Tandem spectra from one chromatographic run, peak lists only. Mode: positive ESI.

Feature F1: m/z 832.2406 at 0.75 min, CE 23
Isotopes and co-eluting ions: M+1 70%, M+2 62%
88.9782 (8)
149.0454 (7)
172.1802 (6)
221.0849 (18)
239.0949 (17)
281.0510 (20)
299.0614 (33)
308.9515 (7)
355.0695 (100)
415.0359 (8)
429.0881 (20)
719.8834 (7)

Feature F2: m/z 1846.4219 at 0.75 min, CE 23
215.0619 (77)
260.7849 (74)
278.5481 (77)
293.3086 (75)
408.8535 (93)
411.2696 (82)
527.3505 (93)
688.7557 (78)
850.6287 (91)
1214.5043 (68)
1430.5858 (83)
1610.5912 (100)

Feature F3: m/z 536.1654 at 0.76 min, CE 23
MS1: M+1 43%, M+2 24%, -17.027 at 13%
197.1901 (18)
246.0289 (22)
281.0512 (27)
299.0618 (100)
359.0289 (20)
415.0355 (34)
434.0753 (23)
503.1088 (32)

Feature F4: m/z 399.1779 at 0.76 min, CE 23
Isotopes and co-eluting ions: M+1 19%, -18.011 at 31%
87.9813 (3)
182.7849 (3)
315.8200 (2)
399.1777 (100)

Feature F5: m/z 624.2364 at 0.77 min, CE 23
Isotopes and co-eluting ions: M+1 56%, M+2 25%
88.0210 (47)
175.9197 (57)
239.0941 (92)
295.1035 (100)
369.1227 (55)
542.4685 (52)
591.7278 (59)

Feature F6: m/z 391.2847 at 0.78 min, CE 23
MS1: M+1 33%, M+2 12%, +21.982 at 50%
55.5942 (96)
67.7572 (75)
78.7307 (74)
89.6021 (91)
107.3938 (74)
141.0505 (100)
217.6562 (87)
251.9786 (82)
287.3182 (79)

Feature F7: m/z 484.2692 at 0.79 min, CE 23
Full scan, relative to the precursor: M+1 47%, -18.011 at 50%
93.9043 (46)
160.8380 (43)
304.7192 (44)
484.2755 (100)

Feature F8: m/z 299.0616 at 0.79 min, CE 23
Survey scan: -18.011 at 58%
64.9098 (40)
80.0952 (28)
181.2138 (40)
225.1278 (58)
299.0612 (100)

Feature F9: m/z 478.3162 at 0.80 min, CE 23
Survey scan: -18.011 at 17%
76.0224 (91)
86.9989 (96)
94.0147 (100)
134.0472 (93)

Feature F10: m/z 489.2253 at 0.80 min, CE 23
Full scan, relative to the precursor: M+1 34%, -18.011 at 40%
113.0599 (7)
136.9608 (7)
167.9112 (6)
202.0657 (14)
266.1536 (7)
489.2250 (100)

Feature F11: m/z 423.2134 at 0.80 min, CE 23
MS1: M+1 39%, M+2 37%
59.9232 (5)
112.8740 (6)
136.0028 (6)
423.2144 (100)

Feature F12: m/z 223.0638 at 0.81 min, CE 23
82.0318 (10)
223.0637 (100)

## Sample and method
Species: Homo sapiens
Acquired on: Thermo Orbitrap Exploris 240
Study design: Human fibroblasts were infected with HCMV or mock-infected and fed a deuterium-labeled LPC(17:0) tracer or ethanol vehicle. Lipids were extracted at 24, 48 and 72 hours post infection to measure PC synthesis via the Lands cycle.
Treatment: mock infection
Time: 48 hours post infection
Strain: HFF-hTERT fibroblasts
Material: cultured fibroblast cells
Title: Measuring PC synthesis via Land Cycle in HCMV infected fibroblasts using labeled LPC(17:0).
